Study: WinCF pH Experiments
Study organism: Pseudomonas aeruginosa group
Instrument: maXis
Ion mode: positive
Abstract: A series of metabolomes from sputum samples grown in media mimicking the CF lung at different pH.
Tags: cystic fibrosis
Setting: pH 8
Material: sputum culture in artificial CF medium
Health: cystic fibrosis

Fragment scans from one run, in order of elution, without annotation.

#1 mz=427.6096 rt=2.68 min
peak | Peak m/z | I(rel)
---: | ---: | ---:
1 | 82.0390 | 12
2 | 112.0510 | 21
3 | 136.0613 | 100
4 | 152.0558 | 27
5 | 158.0471 | 11
6 | 161.0626 | 17
7 | 216.0884 | 23
8 | 290.0490 | 13
9 | 323.6576 | 11
10 | 332.0666 | 12

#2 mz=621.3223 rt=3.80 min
peak | Peak m/z | I(rel)
---: | ---: | ---:
1 | 143.0876 | 86
2 | 226.1244 | 96
3 | 239.8802 | 91
4 | 268.1704 | 97
5 | 355.0642 | 91
6 | 369.2606 | 86
7 | 412.1583 | 89
8 | 482.0927 | 93
9 | 613.8315 | 91
10 | 621.3200 | 100

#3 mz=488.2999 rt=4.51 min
peak | Peak m/z | I(rel)
---: | ---: | ---:
1 | 140.8139 | 14
2 | 151.0735 | 15
3 | 161.0323 | 14
4 | 214.9812 | 14
5 | 281.1857 | 15
6 | 295.2025 | 17
7 | 314.0916 | 16
8 | 335.1659 | 17
9 | 452.2745 | 16
10 | 488.3023 | 100

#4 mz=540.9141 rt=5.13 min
peak | Peak m/z | I(rel)
---: | ---: | ---:
1 | 153.0013 | 41
2 | 210.0669 | 31
3 | 352.9462 | 73
4 | 354.9443 | 100
5 | 379.0331 | 66
6 | 380.0349 | 22
7 | 381.0317 | 76
8 | 382.0320 | 23
9 | 538.9068 | 27
10 | 540.9130 | 52

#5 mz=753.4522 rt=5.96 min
peak | Peak m/z | I(rel)
---: | ---: | ---:
1 | 241.0799 | 9
2 | 296.9020 | 10
3 | 337.2285 | 9
4 | 338.1957 | 21
5 | 339.2831 | 14
6 | 397.1833 | 9
7 | 398.8250 | 9
8 | 436.9675 | 11
9 | 437.1939 | 100
10 | 438.1964 | 23

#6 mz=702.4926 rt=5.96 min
peak | Peak m/z | I(rel)
---: | ---: | ---:
1 | 184.0763 | 13
2 | 229.0810 | 10
3 | 288.2895 | 100
4 | 289.2920 | 32
5 | 290.3037 | 18
6 | 418.1805 | 12
7 | 433.8773 | 13
8 | 437.1934 | 10
9 | 438.2120 | 12
10 | 453.1834 | 9

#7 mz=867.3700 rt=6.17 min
peak | Peak m/z | I(rel)
---: | ---: | ---:
1 | 119.1012 | 3
2 | 135.1194 | 2
3 | 429.2690 | 2
4 | 437.1915 | 7
5 | 438.1944 | 4
6 | 453.1674 | 100
7 | 454.1702 | 34
8 | 455.1664 | 10
9 | 456.1722 | 3
10 | 457.1742 | 2

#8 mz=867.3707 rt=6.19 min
peak | Peak m/z | I(rel)
---: | ---: | ---:
1 | 140.0661 | 11
2 | 184.0724 | 17
3 | 277.1074 | 12
4 | 333.6501 | 12
5 | 437.1911 | 45
6 | 438.2056 | 32
7 | 453.1685 | 100
8 | 454.1750 | 40
9 | 455.1721 | 17
10 | 634.4025 | 11

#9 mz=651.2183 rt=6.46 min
peak | Peak m/z | I(rel)
---: | ---: | ---:
1 | 335.2200 | 35
2 | 337.1054 | 84
3 | 337.2036 | 15
4 | 337.2368 | 32
5 | 338.1069 | 26
6 | 338.1969 | 19
7 | 339.2507 | 100
8 | 340.2561 | 22
9 | 437.1922 | 27
10 | 581.2462 | 18

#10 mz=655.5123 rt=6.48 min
peak | Peak m/z | I(rel)
---: | ---: | ---:
1 | 121.1033 | 6
2 | 337.1062 | 8
3 | 337.1959 | 8
4 | 337.2344 | 17
5 | 338.1109 | 14
6 | 339.2506 | 100
7 | 340.2538 | 16
8 | 359.2210 | 6
9 | 363.2729 | 6
10 | 373.2283 | 9

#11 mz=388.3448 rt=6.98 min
peak | Peak m/z | I(rel)
---: | ---: | ---:
1 | 86.0964 | 24
2 | 129.0899 | 100
3 | 130.0939 | 19
4 | 133.0685 | 30
5 | 135.0802 | 37
6 | 135.1333 | 19
7 | 136.1218 | 22
8 | 184.0759 | 34
9 | 191.0777 | 19
10 | 305.1827 | 21

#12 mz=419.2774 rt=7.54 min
peak | Peak m/z | I(rel)
---: | ---: | ---:
1 | 93.0747 | 11
2 | 105.0651 | 9
3 | 143.0448 | 11
4 | 152.0746 | 10
5 | 152.1040 | 9
6 | 184.0831 | 16
7 | 284.7404 | 11
8 | 305.0374 | 9
9 | 333.1636 | 9
10 | 419.2768 | 100
